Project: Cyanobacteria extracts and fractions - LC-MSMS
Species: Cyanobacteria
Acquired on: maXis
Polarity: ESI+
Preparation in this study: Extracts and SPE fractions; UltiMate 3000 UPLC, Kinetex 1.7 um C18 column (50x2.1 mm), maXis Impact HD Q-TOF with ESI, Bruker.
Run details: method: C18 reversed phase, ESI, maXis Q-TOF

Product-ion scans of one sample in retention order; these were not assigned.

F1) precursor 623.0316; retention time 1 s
mz,intensity
269.923,4
287.935,4
289.932,6
290.915,4
331.945,11
351.952,7
393.963,21
413.971,14
415.967,12
455.982,17
457.980,5
475.990,19
477.986,32
540.005,87
541.007,10
558.016,27
623.032,100

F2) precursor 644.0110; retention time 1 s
mz,intensity
309.947,4
325.202,5
326.887,5
327.225,12
331.189,5
339.197,6
599.966,4
602.022,64
603.026,8
622.032,9
644.012,100

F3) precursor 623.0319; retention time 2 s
mz,intensity
269.924,4
287.937,4
289.932,6
290.916,4
331.944,10
333.938,4
351.951,8
353.948,4
373.957,5
393.964,20
413.971,13
415.967,12
455.983,17
457.979,6
475.990,21
477.986,32
478.982,4
540.004,88
541.006,10
558.015,29
559.017,4
623.032,100

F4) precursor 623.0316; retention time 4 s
mz,intensity
289.932,5
290.916,4
291.928,4
331.944,10
351.951,9
393.964,21
395.960,4
413.970,13
415.966,12
455.983,16
457.980,6
475.990,19
477.985,34
540.004,84
541.005,9
558.016,29
623.031,100

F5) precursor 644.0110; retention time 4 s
mz,intensity
325.206,7
327.222,5
339.188,4
341.158,5
402.936,5
510.839,4
518.000,11
519.999,5
540.025,5
602.022,56
603.022,8
622.030,6
644.009,100

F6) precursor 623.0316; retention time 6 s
mz,intensity
125.967,4
269.924,4
289.932,7
331.944,10
351.952,8
353.947,4
373.956,4
393.963,21
395.958,4
413.971,13
415.966,13
455.982,17
457.979,6
475.990,21
477.985,35
478.985,4
540.004,90
541.005,10
558.015,28
623.032,100

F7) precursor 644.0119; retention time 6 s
mz,intensity
285.014,4
288.038,5
288.912,5
325.213,4
327.219,5
341.205,5
514.800,4
519.003,4
582.022,11
602.023,40
603.034,6
617.972,7
622.033,15
644.011,100

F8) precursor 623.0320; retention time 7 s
mz,intensity
289.931,6
290.915,4
331.944,9
351.951,7
353.948,4
373.956,4
393.964,17
395.959,4
413.971,12
415.967,11
455.982,16
457.978,5
475.989,17
477.986,31
540.004,85
541.007,11
558.016,27
623.032,100

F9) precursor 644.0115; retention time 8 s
mz,intensity
266.993,4
327.225,6
341.194,7
355.062,7
540.007,11
602.023,39
603.035,7
604.021,5
622.024,12
639.963,5
644.010,100

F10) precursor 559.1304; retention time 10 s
mz,intensity
224.962,4
299.052,3
401.014,4
484.908,4
559.128,100

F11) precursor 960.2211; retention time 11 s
mz,intensity
81.043,2
221.062,2
225.023,2
339.185,66
340.187,19
341.199,39
342.202,5
343.208,6
355.063,2
357.196,10
358.201,2
359.204,5
622.028,9
644.012,100
645.019,15
646.027,2

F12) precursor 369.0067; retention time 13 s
mz,intensity
84.928,11
172.920,11
182.943,48
183.943,15
184.942,20
190.933,12
190.971,19
198.922,41
199.922,9
200.955,50
201.956,12
202.952,11
214.900,31
216.934,61
217.938,10
218.968,100
219.969,49
220.966,38
222.926,11
232.914,24
234.945,79
235.949,8
236.944,16
241.983,11
250.926,22
252.955,13
286.906,11
296.931,12
308.844,17
314.947,10
322.930,12
332.919,9
332.956,10
333.237,19
348.935,11
349.935,11
